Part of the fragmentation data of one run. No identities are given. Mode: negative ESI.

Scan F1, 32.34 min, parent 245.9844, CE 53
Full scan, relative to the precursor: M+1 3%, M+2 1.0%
mz = 61.9884
height = 100

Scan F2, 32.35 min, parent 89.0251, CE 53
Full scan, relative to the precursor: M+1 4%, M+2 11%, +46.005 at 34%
mz = 89.0250 79.6683 58.6681 67.4351 54.3810 75.8391 51.5010
height = 100 7 7 7 6 6 6

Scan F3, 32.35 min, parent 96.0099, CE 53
mz = 68.0143 50.0034 96.0099 88.5783 66.4816 70.3013 68.1794
height = 100 59 34 19 16 15 14

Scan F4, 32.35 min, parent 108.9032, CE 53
mz = 91.9909 107.2647 53.6246 54.2218
height = 100 69 62 56

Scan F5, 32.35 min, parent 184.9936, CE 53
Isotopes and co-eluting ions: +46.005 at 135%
mz = 68.9958 115.3476 125.9751 168.5218 69.2673 53.1827 50.3156
height = 100 22 21 18 18 17 15

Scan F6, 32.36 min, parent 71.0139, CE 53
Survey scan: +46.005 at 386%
mz = 71.0140 53.0032
height = 100 14

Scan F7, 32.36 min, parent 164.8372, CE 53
mz = 61.9884 91.9880 91.9933 127.9235 63.9248
height = 100 66 59 53 51

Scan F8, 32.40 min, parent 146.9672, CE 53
mz = 61.9884
height = 100

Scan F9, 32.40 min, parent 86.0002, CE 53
mz = 86.0003 51.1934 50.3612
height = 100 5 5

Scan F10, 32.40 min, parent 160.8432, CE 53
mz = 160.8436 128.8833 71.9784 102.1205
height = 100 29 25 20

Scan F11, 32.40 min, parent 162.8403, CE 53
mz = 61.9884 162.8405 91.9921 63.6216 114.6810 78.7635 82.4142
height = 100 15 3 3 3 3 3

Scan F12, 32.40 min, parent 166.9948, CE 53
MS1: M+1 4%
mz = 68.9958 91.9911 63.1896 99.7660 93.4232 86.7066 71.9265
height = 100 25 17 17 17 16 15

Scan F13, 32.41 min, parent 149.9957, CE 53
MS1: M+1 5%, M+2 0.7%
mz = 91.9917 92.9288 121.0404 58.9226
height = 100 38 35 29

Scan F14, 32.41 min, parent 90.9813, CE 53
mz = 83.6269 68.2827 53.7051
height = 100 100 96

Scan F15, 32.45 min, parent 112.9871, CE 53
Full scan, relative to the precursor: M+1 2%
mz = 68.9959 112.9870
height = 100 4

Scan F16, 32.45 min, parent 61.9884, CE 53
mz = 61.9884
height = 100

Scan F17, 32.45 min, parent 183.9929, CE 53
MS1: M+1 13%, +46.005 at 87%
mz = 68.9959 69.9992 113.9903 112.9873 137.9073
height = 100 49 24 8 4

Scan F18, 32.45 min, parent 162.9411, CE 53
mz = 61.9884 138.7761 114.4541 54.5509 136.7879 56.0943
height = 100 3 3 3 3 2

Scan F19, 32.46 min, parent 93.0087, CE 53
mz = 93.0103 65.0147 65.9988 64.0069 69.0904
height = 100 92 30 18 18

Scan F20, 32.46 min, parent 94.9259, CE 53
mz = 94.9261 76.2811 50.4054 53.8628 59.6405 51.6735
height = 100 34 30 28 27 26

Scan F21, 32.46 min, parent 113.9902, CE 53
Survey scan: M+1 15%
mz = 69.9995 68.9960 91.9929 86.6459 87.2630 76.3474 69.6394 53.8174
height = 100 81 76 53 46 42 40 33

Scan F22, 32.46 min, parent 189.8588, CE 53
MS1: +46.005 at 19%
mz = 61.9884 161.8777 143.8671 91.9912 148.9254 139.9247 165.1992 164.9235
height = 100 33 28 26 20 20 20 19

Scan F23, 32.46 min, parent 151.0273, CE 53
mz = 91.9919 74.8961 61.0532 56.9464
height = 100 78 63 61

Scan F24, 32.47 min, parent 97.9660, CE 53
mz = 61.9887 93.6767 67.4073 56.1110
height = 100 45 44 36

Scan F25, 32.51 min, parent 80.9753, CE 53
mz = 54.4092 61.0986 58.1995
height = 100 95 94

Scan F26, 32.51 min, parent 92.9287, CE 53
mz = 65.0148 92.9293 64.0069 65.9987 84.9365 52.0145
height = 100 91 34 32 23 22

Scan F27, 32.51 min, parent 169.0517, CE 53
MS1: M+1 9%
mz = 83.0145 85.0301 158.4016 51.1931 109.0305 110.3558 51.6857 91.4956 63.8074
height = 100 76 51 47 47 45 45 39 37

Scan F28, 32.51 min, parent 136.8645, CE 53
mz = 136.8642 93.0359 79.9580 71.5061 117.4936 85.4084 58.8358
height = 100 23 23 21 20 19 19

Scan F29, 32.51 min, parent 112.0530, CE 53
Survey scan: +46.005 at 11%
mz = 112.0534 91.9900 81.0741
height = 100 82 38

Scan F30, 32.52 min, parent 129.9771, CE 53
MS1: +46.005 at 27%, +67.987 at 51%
mz = 61.9884 102.2060 93.7782 66.1653 54.4240
height = 100 14 13 13 12

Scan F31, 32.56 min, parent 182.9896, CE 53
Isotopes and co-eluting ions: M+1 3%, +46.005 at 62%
mz = 68.9959 112.9871
height = 100 27

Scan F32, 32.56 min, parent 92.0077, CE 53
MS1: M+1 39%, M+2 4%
mz = 88.5762 60.8145 65.1629 70.3725 54.2576
height = 100 79 78 72 72

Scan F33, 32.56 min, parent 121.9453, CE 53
mz = 61.9883 91.2233 111.4372 65.3179 61.7068 86.8177 50.2062
height = 100 3 3 3 3 3 3

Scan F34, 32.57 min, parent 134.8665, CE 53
mz = 134.8668 92.0262 65.0145 99.9268 91.9898
height = 100 42 20 16 10

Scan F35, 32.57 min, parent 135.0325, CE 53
mz = 92.0263 135.0329 65.0147 99.9270 66.0098 89.0251
height = 100 62 47 32 24 18

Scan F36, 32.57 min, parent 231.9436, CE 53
mz = 61.9884 99.9269 91.9911 203.7829
height = 100 18 9 6

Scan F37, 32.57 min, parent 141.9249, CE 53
mz = 99.9269 91.9889 91.9942 109.9351
height = 100 64 39 37

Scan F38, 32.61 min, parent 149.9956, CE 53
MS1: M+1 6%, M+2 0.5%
mz = 149.9957 106.0060 126.9030 122.0015 83.0151
height = 100 36 21 16 13

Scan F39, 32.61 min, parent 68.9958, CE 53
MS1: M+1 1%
mz = 64.8446
height = 100

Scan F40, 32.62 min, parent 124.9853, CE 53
mz = 61.9884 96.9610 91.9903 62.8935
height = 100 16 4 3

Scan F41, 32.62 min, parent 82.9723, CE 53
mz = 57.0538
height = 100

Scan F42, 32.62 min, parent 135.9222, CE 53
mz = 61.9885 91.9923 134.1323 61.0278
height = 100 11 7 6

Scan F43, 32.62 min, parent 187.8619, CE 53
mz = 61.9882 159.8804 141.8695 91.9919 171.9341 104.9722 52.9878 53.9398
height = 100 56 47 42 24 18 18 17

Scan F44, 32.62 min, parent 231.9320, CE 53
mz = 61.9883 99.9271 91.9927 130.0332 176.2024 170.8281
height = 100 22 18 9 8 8

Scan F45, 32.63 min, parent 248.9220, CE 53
mz = 99.9271 91.9924 181.0940 109.1458
height = 100 51 33 32

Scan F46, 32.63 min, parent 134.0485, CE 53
mz = 134.0492 88.9633 91.9920 65.7764 53.7430 71.2862
height = 100 28 28 26 24 22

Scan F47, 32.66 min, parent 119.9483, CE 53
mz = 61.9883
height = 100

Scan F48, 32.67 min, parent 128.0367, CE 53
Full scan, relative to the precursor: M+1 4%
mz = 128.0367 101.9833 90.0881 55.0626
height = 100 11 10 9

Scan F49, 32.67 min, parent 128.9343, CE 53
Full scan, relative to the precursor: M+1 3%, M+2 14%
mz = 84.9438 100.9157 64.4684 74.6154
height = 100 17 16 13

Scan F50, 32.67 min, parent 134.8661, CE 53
mz = 134.8669 92.0262 65.0145 91.9919 104.9483 55.0763
height = 100 44 10 8 7 5

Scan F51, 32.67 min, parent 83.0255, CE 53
mz = 83.0255 79.9660 54.6406 65.8844 50.2214
height = 100 9 8 8 8

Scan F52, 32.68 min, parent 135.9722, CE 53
mz = 61.9883 135.9724 73.7469 82.7452 57.4557
height = 100 21 6 6 5

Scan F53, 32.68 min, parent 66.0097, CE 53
mz = 66.0098 59.6912 53.8510 54.0375
height = 100 1 1 1

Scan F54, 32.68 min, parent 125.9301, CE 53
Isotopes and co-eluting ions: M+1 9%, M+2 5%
mz = 125.9304 96.5445 100.5089 117.0457 98.3626 121.5286 76.6997 56.8385 55.3880
height = 100 38 37 36 36 32 31 31 29

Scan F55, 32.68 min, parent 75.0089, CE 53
mz = 75.0091 57.6205 61.8018 51.2741 56.8405
height = 100 22 19 18 18

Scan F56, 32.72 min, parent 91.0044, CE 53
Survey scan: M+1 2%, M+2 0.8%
mz = 63.2342 68.5194 81.2618
height = 100 94 85

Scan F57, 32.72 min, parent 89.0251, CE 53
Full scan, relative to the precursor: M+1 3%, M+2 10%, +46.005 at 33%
mz = 89.0252 73.2837 68.9563 53.4555
height = 100 9 9 7

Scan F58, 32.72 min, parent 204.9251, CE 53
mz = 61.9884 106.0839 65.9506 91.9897 171.9685 195.0663 200.9971
height = 100 12 12 12 12 11 11

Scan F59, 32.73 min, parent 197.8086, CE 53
mz = 61.9885 162.8407 96.4217 126.2389 95.8279 71.0884 88.6217
height = 100 66 40 40 37 37 36

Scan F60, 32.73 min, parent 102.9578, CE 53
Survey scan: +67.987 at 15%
mz = 61.9884 91.9908 59.0138 53.4289 54.5592 83.1727 87.8213 76.5850 72.7250
height = 100 81 53 45 43 43 42 40 37

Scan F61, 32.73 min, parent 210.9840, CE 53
mz = 91.9899 68.9964 91.9607 93.0147 50.9468
height = 100 71 63 58 57

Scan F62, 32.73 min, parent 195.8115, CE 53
mz = 160.8442 91.9938 61.9884 91.9891
height = 100 88 73 71

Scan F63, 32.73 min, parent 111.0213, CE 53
mz = 79.9582 91.9905 72.8629 54.6892 62.8331
height = 100 51 44 43 36

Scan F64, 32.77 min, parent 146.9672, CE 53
mz = 61.9883
height = 100

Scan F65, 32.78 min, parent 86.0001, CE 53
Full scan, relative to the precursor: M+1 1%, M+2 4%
mz = 86.0002 52.2829 75.5909
height = 100 6 5

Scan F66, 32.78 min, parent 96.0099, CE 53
mz = 68.0142 50.0034 91.9921 96.0100 86.0406
height = 100 66 30 27 17

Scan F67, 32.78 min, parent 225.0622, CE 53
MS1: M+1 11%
mz = 91.9910 212.8778 152.7571 196.6604 121.3535 58.5236 56.4897 54.9013
height = 100 93 91 86 85 83 69 63

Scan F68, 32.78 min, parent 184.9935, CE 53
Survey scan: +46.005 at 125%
mz = 68.9959 91.9925 129.2179 111.9249 151.3019 92.4383 50.5640 68.7804
height = 100 40 22 20 20 18 16 16

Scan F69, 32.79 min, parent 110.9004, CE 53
mz = 79.9578 78.4125 80.2144 101.5794 67.2160 67.4116 56.1661
height = 100 67 65 65 58 58 53

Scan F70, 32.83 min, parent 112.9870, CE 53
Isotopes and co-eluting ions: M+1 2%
mz = 68.9958 112.9871
height = 100 4

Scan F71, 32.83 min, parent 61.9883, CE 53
mz = 61.9883
height = 100

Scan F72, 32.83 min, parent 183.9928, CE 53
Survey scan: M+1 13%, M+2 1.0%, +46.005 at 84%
mz = 68.9958 69.9993 113.9904 112.9873 80.0396
height = 100 51 23 8 3

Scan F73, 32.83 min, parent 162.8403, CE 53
mz = 61.9883 162.8404 91.9902 77.6066 100.5703 77.3642
height = 100 17 4 3 3 3

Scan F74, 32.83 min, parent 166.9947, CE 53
mz = 68.9958 145.9522 156.1946 89.9490 115.0099 124.8697 91.0101
height = 100 16 16 15 15 15 13

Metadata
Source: Mus musculus
Instrument: Thermo Q Exactive Orbitrap
Treatment: vehicle (saline)
Material: duodenum intestinal content
Time: 4 h after injection
Sample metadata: sample source: Intestinal content; chromatography: HILIC; Merck SeQuant ZIC-HILIC (150 x 2.1 mm, 5 µm)
Data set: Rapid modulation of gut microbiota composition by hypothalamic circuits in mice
